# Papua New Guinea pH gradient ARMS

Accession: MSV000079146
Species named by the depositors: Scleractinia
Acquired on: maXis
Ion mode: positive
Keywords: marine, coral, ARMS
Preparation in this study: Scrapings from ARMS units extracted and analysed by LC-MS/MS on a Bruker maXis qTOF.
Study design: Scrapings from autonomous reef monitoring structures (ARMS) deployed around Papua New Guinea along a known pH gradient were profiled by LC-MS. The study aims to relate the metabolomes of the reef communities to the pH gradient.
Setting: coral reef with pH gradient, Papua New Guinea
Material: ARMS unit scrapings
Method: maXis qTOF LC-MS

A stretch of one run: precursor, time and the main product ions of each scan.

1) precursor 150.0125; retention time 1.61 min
# INTENSE (> 40 %)
135.103
# MODERATE (10–40 %)
108.989,118.969,121.084,134.098,134.975,136.108
# FAINT (≤ 10 %)
91.055,105.057,107.072,109.052,110.043,111.012,122.093,132.006,134.947,146.031,148.112

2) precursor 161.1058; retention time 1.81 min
# INTENSE (> 40 %)
116.063,117.069,143.075,144.080
# MODERATE (10–40 %)
92.062,95.083,101.952,110.066,115.052,116.930,118.081,127.052,128.048,128.058,130.065,142.064,145.081,156.066

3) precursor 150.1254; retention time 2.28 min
# INTENSE (> 40 %)
134.096,135.102
# MODERATE (10–40 %)
94.086,105.065,120.081,122.031,136.107,150.124
# FAINT (≤ 10 %)
104.058,121.081,124.016

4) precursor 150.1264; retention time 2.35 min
# INTENSE (> 40 %)
134.096,135.103
# MODERATE (10–40 %)
68.010,94.068,96.079,104.013,116.933,120.082,122.025,134.937,135.852,136.109,150.124
# FAINT (≤ 10 %)
135.037,147.949

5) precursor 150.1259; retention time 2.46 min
# INTENSE (> 40 %)
134.095,135.105
# MODERATE (10–40 %)
115.057,116.930,120.078,134.942,136.103,150.126
# FAINT (≤ 10 %)
103.053

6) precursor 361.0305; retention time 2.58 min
# INTENSE (> 40 %)
226.991,228.989
# MODERATE (10–40 %)
147.108,227.996,229.988,234.878,247.127,254.122,254.925,269.010,270.992,283.125,284.883,296.901,300.130
# FAINT (≤ 10 %)
226.910,227.066,315.150

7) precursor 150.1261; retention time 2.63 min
# INTENSE (> 40 %)
134.097,135.103
# MODERATE (10–40 %)
108.083,136.106
# FAINT (≤ 10 %)
117.068,150.128

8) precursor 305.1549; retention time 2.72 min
# INTENSE (> 40 %)
305.156
# MODERATE (10–40 %)
137.060,234.940,274.196
# FAINT (≤ 10 %)
123.065,135.962,142.019,158.014,175.895,182.972,190.940,215.132,223.148,232.135,242.008,263.933,280.997,298.963

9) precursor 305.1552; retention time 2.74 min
# INTENSE (> 40 %)
305.155
# MODERATE (10–40 %)
130.097,205.062,211.056,268.912
# FAINT (≤ 10 %)
105.068,132.082,137.001,142.022,144.066,159.051,183.112,185.089,221.940,225.892,232.945,255.889,277.902

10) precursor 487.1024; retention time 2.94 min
# INTENSE (> 40 %)
255.048
# MODERATE (10–40 %)
256.046,293.148
# FAINT (≤ 10 %)
110.073,211.057,214.126,241.033,254.147,255.122,255.176,277.107,328.877,349.171,353.081,364.210,369.008,385.974,400.397

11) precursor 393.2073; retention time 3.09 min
# INTENSE (> 40 %)
393.209
# MODERATE (10–40 %)
114.057,136.077,137.043,158.091,222.109,227.066,227.966,244.204,255.968,348.176,371.240
# FAINT (≤ 10 %)
141.067,201.123,214.047,214.106,223.112,235.076

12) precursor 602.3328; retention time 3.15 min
# INTENSE (> 40 %)
602.339
# MODERATE (10–40 %)
107.970,230.120,299.169,437.656,440.914,454.155,466.551,472.138,553.816
# FAINT (≤ 10 %)
272.173,341.154,399.215,458.973,470.682,510.002,521.191,541.999

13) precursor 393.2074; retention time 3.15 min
# INTENSE (> 40 %)
393.210
# MODERATE (10–40 %)
120.081,150.022,161.978,199.107,201.134,214.919,231.069,252.171,254.138,262.054,277.952,278.842,294.182,304.129,322.956,370.115,373.667

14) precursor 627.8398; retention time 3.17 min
# INTENSE (> 40 %)
627.838
# MODERATE (10–40 %)
136.075,229.146,245.098,271.118,290.154,316.158,329.675,369.222,407.782,427.787,464.794,498.366,507.529,517.246,534.907,593.349,621.120

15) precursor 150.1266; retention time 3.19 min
# INTENSE (> 40 %)
134.097,135.104
# MODERATE (10–40 %)
119.078,120.080,136.107,150.127
# FAINT (≤ 10 %)
90.973,101.952,107.074,108.079,114.917,116.927,120.100,122.095,132.075,135.151,135.915

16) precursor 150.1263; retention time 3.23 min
# INTENSE (> 40 %)
134.096,135.103
# MODERATE (10–40 %)
120.080,133.955,136.107,148.114,150.127
# FAINT (≤ 10 %)
91.054,92.053,103.054,106.067,118.063,119.066,121.084,130.068,134.935,138.119,148.134

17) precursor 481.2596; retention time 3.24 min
# INTENSE (> 40 %)
481.263
# MODERATE (10–40 %)
110.073,113.098,155.132,187.136,212.061,225.073,281.170,282.152,298.151,326.054,341.255,375.173,412.963,443.031
# FAINT (≤ 10 %)
136.073,199.079,395.229

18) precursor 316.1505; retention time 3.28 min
# INTENSE (> 40 %)
121.064,146.055,165.086,176.070,190.085
# MODERATE (10–40 %)
89.040,98.972,150.058,151.077,164.079,166.094,168.936,173.084,177.087,192.103,201.996,238.095,240.110

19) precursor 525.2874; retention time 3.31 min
# INTENSE (> 40 %)
525.289
# MODERATE (10–40 %)
127.042,141.098,148.059,166.914,215.086,249.901,267.124,286.114,287.074,321.852,333.256,352.857,384.435,385.146,395.201,420.912,490.084

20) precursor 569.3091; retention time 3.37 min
# INTENSE (> 40 %)
569.315
# MODERATE (10–40 %)
129.097,151.040,164.100,228.092,255.154,286.090,306.180,309.084,350.695,364.392,383.148,401.173,422.664,457.451,458.277,473.224,511.243

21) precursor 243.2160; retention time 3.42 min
# INTENSE (> 40 %)
95.086,114.102,130.122,184.170
# MODERATE (10–40 %)
93.072,113.098,115.109,129.136,142.120,183.184,185.166
# FAINT (≤ 10 %)
91.058,92.066,96.089,97.986,101.952,142.057,195.053

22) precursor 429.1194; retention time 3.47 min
# INTENSE (> 40 %)
427.125,429.119
# MODERATE (10–40 %)
133.074,186.926,214.088,227.078,252.010,253.982,254.010,293.110,317.833,321.042,331.180,333.186,339.383,380.946,383.062,406.148

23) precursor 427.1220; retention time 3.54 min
# INTENSE (> 40 %)
427.125
# MODERATE (10–40 %)
99.057,138.053,146.084,158.079,173.076,189.041,240.024,252.001,254.009,265.055,277.014,277.935,282.894,286.191,330.116,372.983,375.111

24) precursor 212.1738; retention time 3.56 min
# INTENSE (> 40 %)
152.141,170.151
# MODERATE (10–40 %)
100.111,106.031,107.087,109.102,118.052,124.114,126.129,131.057,131.082,152.071,176.116,191.035,195.092,201.126,210.019,212.173

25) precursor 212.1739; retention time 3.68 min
# INTENSE (> 40 %)
152.142
# MODERATE (10–40 %)
96.078,107.084,109.103,114.126,124.111,126.123,153.139,170.150,195.147,212.174
# FAINT (≤ 10 %)
84.058,91.057,110.098,122.064,150.060,168.146,194.162

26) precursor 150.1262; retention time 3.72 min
# INTENSE (> 40 %)
135.104
# MODERATE (10–40 %)
120.081,134.095,136.108,150.125
# FAINT (≤ 10 %)
90.983,93.069,94.080,107.072,115.051,118.068,121.086,133.076,134.945,148.112

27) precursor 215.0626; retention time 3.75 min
# INTENSE (> 40 %)
146.082,160.087,174.100,188.119
# MODERATE (10–40 %)
132.067,133.075,145.073,159.080,161.093,167.094,173.094,175.108,189.122,199.040,200.039,210.986,211.976,215.063

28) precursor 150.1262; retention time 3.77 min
# INTENSE (> 40 %)
134.096,135.104
# MODERATE (10–40 %)
107.074,120.080,136.108
# FAINT (≤ 10 %)
94.067,94.082,103.056,104.048,106.063,106.069,110.970,111.081,116.929,119.071,124.071,135.137,136.133

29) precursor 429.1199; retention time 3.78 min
# INTENSE (> 40 %)
188.116,189.124,427.127,429.124
# MODERATE (10–40 %)
127.040,143.050,174.102,190.128,232.087,302.871,313.946,319.192,333.181,341.145,348.207,379.650,397.095,412.098

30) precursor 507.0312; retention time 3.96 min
# INTENSE (> 40 %)
505.034,507.033
# MODERATE (10–40 %)
120.081,136.078,162.027,162.113,183.102,187.112,223.913,240.105,257.075,269.099,287.159,382.191,408.221,443.162,476.217,476.982

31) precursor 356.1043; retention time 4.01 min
# INTENSE (> 40 %)
285.068
# MODERATE (10–40 %)
286.071,297.065
# FAINT (≤ 10 %)
149.029,152.069,198.081,200.054,206.092,245.054,254.055,260.930,264.903,268.046,269.051,297.032,321.066,339.084,340.072

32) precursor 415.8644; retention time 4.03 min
# INTENSE (> 40 %)
291.895,353.789,355.789,357.786,370.809,372.808
# MODERATE (10–40 %)
144.069,149.041,168.076,263.907,276.867,289.895,316.190,337.213,356.802,371.818,413.870,415.866

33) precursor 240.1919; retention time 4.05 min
# INTENSE (> 40 %)
194.189,208.190,222.186
# MODERATE (10–40 %)
107.085,131.121,137.047,166.141,173.147,180.157,191.055,195.070,195.194,205.051,206.190,223.187,230.193,231.190,232.184

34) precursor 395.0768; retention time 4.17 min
# INTENSE (> 40 %)
131.071,147.068,160.074,162.090
# MODERATE (10–40 %)
109.067,121.070,130.041,130.063,134.070,135.077,148.073,163.093,166.074,228.978,258.144,303.189,305.094,375.235

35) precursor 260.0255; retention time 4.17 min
# INTENSE (> 40 %)
93.928,214.052,238.001,239.005,245.005,245.999,252.012,254.012
# MODERATE (10–40 %)
135.083,143.086,173.045,186.038,192.035,200.948,213.054,220.747,245.856,246.996

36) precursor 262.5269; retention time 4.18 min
# INTENSE (> 40 %)
232.068,253.010,261.023
# MODERATE (10–40 %)
138.988,143.069,177.045,193.052,205.045,206.047,214.050,217.066,229.058,230.026,237.993,244.995,246.007,250.027,260.019

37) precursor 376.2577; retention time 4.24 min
# INTENSE (> 40 %)
358.245,376.259
# MODERATE (10–40 %)
152.076,161.098,163.111,180.138,205.153,216.184,222.147,225.999,233.015,246.160,247.166,262.191,298.845,331.209,347.125,359.247

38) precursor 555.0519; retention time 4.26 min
# INTENSE (> 40 %)
137.046,228.011,229.017,238.985
# MODERATE (10–40 %)
127.039,128.999,129.056,163.061,169.020,170.991,186.997,190.981,195.031,197.048,230.012,231.014,240.003,307.031

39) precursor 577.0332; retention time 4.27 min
# INTENSE (> 40 %)
249.995
# MODERATE (10–40 %)
158.962,159.026,174.975,185.049,187.054,213.131,231.096,250.997,281.220,293.067,303.031,304.038,338.105,379.048,381.049,411.020,425.035

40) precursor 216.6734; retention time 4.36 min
# INTENSE (> 40 %)
103.054,112.109,114.101,117.040,142.123,144.083,150.012,152.064,155.088,161.073,161.131,173.095,176.939,178.015,178.124,194.964,210.181,213.187

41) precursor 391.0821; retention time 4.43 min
# INTENSE (> 40 %)
121.065,221.990,223.989
# MODERATE (10–40 %)
143.073,150.091,162.090,224.993
# FAINT (≤ 10 %)
131.080,135.083,144.073,147.073,222.994,226.991,235.992,248.108,263.128,274.918,328.036

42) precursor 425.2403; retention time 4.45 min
# INTENSE (> 40 %)
283.143,341.178
# MODERATE (10–40 %)
125.082,179.084,191.083,202.135,203.080,224.116,241.095,254.081,255.116,264.162,284.145,304.092,312.161,321.210,407.226,425.242

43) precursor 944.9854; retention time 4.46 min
# INTENSE (> 40 %)
136.073,245.123,432.683,447.824,468.203,592.206,598.071,682.279,684.152,689.900,764.776,770.781,804.656,859.904,879.034,899.229
# MODERATE (10–40 %)
823.913,830.982

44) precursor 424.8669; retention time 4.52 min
# INTENSE (> 40 %)
301.898,314.904,344.937,391.831,393.828,395.824
# MODERATE (10–40 %)
155.085,177.005,184.102,217.048,236.087,263.008,292.123,299.896,302.904,307.955,310.977,396.828

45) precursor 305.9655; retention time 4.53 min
# INTENSE (> 40 %)
151.116,154.929,163.011,169.055,178.863,193.098,202.168,205.079,217.086,218.096,219.135,220.903,225.114,227.063,237.876,244.923,249.196,275.139

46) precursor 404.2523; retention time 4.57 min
# INTENSE (> 40 %)
360.266,404.253
# MODERATE (10–40 %)
180.135,206.152,248.175
# FAINT (≤ 10 %)
123.076,172.062,203.136,207.155,230.163,251.031,283.021,300.206,323.904,327.186,328.206,342.248,386.240

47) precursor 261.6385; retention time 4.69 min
# INTENSE (> 40 %)
101.966,126.986,131.992,135.116,145.097,175.984,183.074,194.076,195.114,198.055,203.095,204.121,219.108,222.126,233.100,235.128,254.077,260.134

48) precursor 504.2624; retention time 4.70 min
# INTENSE (> 40 %)
504.262
# FAINT (≤ 10 %)
135.116,161.133,171.113,188.054,271.208,280.163,308.168,343.240,346.103,371.190,447.208,450.221,468.250,471.239,486.257,496.275,499.232

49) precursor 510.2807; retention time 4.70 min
# INTENSE (> 40 %)
510.281
# MODERATE (10–40 %)
169.106,307.233,456.245,474.253
# FAINT (≤ 10 %)
107.970,130.049,293.237,295.237,305.136,337.245,346.122,380.162,399.720,411.693,412.675,472.713,505.268

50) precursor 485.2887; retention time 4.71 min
# INTENSE (> 40 %)
412.280,413.287,430.295
# MODERATE (10–40 %)
158.958,173.076,209.128,325.989,328.885,337.252,338.255,339.662,353.193,368.698,433.325,447.180,459.284,465.150,470.320

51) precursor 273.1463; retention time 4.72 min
# INTENSE (> 40 %)
107.087,115.079,121.095,159.001,161.126,174.136,186.111,192.082,244.130,253.134,262.144
# MODERATE (10–40 %)
135.118,136.122,163.148,188.109,221.081,271.184

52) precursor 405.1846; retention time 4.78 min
# INTENSE (> 40 %)
405.189
# MODERATE (10–40 %)
95.088,156.080,186.921,200.091,250.099,272.113,283.189,291.967,301.964,316.133,317.181,322.180,328.149,334.998,337.129,341.072,397.183

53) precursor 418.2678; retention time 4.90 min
# INTENSE (> 40 %)
418.270
# MODERATE (10–40 %)
206.152,230.165,401.274
# FAINT (≤ 10 %)
115.055,135.125,163.138,170.061,203.078,207.157,213.121,215.118,238.143,248.175,278.178,299.190,368.240,400.254

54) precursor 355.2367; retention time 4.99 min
# INTENSE (> 40 %)
355.235
# MODERATE (10–40 %)
120.085,123.987,154.930,159.114,182.074,185.040,189.118,210.975,236.195,237.107,239.886,241.127,253.076,273.106,300.041,320.077,337.216

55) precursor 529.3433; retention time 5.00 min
# INTENSE (> 40 %)
142.036,349.857,399.021,529.343
# MODERATE (10–40 %)
110.104,140.142,176.140,192.941,235.907,332.896,335.155,359.214,369.199,378.206,383.203,440.066,445.233,489.326

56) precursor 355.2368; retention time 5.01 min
# INTENSE (> 40 %)
355.239
# MODERATE (10–40 %)
105.076,124.078,125.051,127.006,129.071,142.112,159.139,182.993,191.063,203.157,218.099,220.915,253.880,267.139,269.134,281.176,293.053

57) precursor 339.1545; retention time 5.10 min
# INTENSE (> 40 %)
128.096,141.091,157.052,198.008,202.095,213.104,214.071,217.116,224.942,224.989,229.092,231.045,243.052,262.025,267.055,315.037,323.212,325.339

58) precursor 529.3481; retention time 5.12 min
# INTENSE (> 40 %)
529.349
# MODERATE (10–40 %)
140.067,143.084,156.130,211.097,231.911,253.079,273.073,275.159,276.166,294.978,305.172,342.264,384.135,405.407,463.259,511.198,527.339

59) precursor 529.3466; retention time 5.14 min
# INTENSE (> 40 %)
529.348
# MODERATE (10–40 %)
97.029,107.972,128.062,179.081,240.061,241.080,256.156,296.093,318.022,357.195,363.117,373.113,373.167,381.230,434.311,511.329,527.333

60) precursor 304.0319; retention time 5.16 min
# INTENSE (> 40 %)
141.072,159.114,171.079,192.933,213.114,219.025,219.176,224.011,264.152,275.221,285.125
# MODERATE (10–40 %)
109.033,111.081,191.096,196.078,201.058,216.067,225.186

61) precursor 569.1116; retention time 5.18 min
# INTENSE (> 40 %)
131.048,171.081,172.081,183.038,390.036
# MODERATE (10–40 %)
190.051,201.047,202.049,249.048,251.009,252.007,253.005,268.098,274.024,291.063,347.118,364.036,432.070

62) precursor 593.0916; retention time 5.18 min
# INTENSE (> 40 %)
367.076
# MODERATE (10–40 %)
341.089,368.075,369.083
# FAINT (≤ 10 %)
79.916,205.020,206.936,248.036,317.167,346.848,351.046,362.121,397.118,429.037,456.771,471.052,591.105,593.089

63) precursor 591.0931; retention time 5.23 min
# INTENSE (> 40 %)
367.076
# MODERATE (10–40 %)
179.126,186.111,247.031,325.127,331.231,341.101,349.066,357.209,368.073,411.120,460.214,473.817,473.947,507.689,588.367,588.409,589.374

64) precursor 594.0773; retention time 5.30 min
# INTENSE (> 40 %)
368.057
# MODERATE (10–40 %)
129.102,158.973,167.030,298.254,323.081,341.096,342.078,351.060,367.072,369.061,428.276,448.430,466.868,482.219,483.120,531.326,538.968

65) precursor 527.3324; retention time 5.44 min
# INTENSE (> 40 %)
527.332
# MODERATE (10–40 %)
196.103,345.105
# FAINT (≤ 10 %)
135.109,151.109,189.057,267.032,270.023,294.124,297.025,304.893,317.057,335.165,338.976,355.144,356.109,442.093,490.299

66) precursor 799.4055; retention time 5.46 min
# INTENSE (> 40 %)
799.411
# MODERATE (10–40 %)
483.493,527.152,628.862
# FAINT (≤ 10 %)
178.018,207.120,313.150,333.161,337.242,399.196,421.194,428.219,531.157,534.115,620.351,700.747,712.178,797.835

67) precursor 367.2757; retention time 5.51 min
# INTENSE (> 40 %)
197.200,281.256
# MODERATE (10–40 %)
198.206,282.262
# FAINT (≤ 10 %)
111.079,145.066,149.138,181.087,191.176,195.184,199.206,208.100,253.269,269.069,283.219,283.265,301.114,322.131

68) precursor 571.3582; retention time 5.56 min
# INTENSE (> 40 %)
571.360
# MODERATE (10–40 %)
171.075,172.086,173.092,253.010,327.075,511.343,512.337
# FAINT (≤ 10 %)
201.047,216.931,249.055,327.018,349.106,411.270,430.876,509.369,527.275,530.094

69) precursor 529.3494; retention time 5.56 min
# INTENSE (> 40 %)
527.334,529.352
# MODERATE (10–40 %)
262.070,509.324,510.324
# FAINT (≤ 10 %)
97.064,214.097,214.170,219.179,225.919,250.115,312.207,313.215,325.102,337.176,341.212,342.264,367.267

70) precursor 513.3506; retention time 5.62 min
# INTENSE (> 40 %)
513.358
# MODERATE (10–40 %)
184.072,188.120,216.082,287.101,345.235,358.381,409.182,429.294,453.292,455.238,510.285
# FAINT (≤ 10 %)
123.080,176.108,218.126,240.064,332.889,373.239

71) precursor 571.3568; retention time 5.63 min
# INTENSE (> 40 %)
571.364
# MODERATE (10–40 %)
131.047,142.938,171.074,183.061,226.943,231.169,251.994,290.154,303.107,303.200,311.216,324.995,329.900,367.072,409.090,511.336,513.329

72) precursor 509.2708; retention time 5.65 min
# INTENSE (> 40 %)
509.274
# MODERATE (10–40 %)
164.070,200.150,230.032,323.121,423.207,452.320
# FAINT (≤ 10 %)
133.088,137.108,145.081,177.142,193.079,202.132,239.014,277.186,321.202,357.176,448.826

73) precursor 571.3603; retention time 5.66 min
# INTENSE (> 40 %)
571.364
# MODERATE (10–40 %)
158.961,217.938,233.115,263.121,284.067,346.133,357.146,437.179,445.069,448.540,460.658,461.214,471.286,491.322,493.251,511.328,524.303

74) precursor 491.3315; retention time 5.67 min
# INTENSE (> 40 %)
491.334
# MODERATE (10–40 %)
127.042,164.927,212.034,240.980,283.044,292.875,303.088,303.161,305.140,352.217,390.687,416.167,418.147,451.274,459.339,461.320,463.323
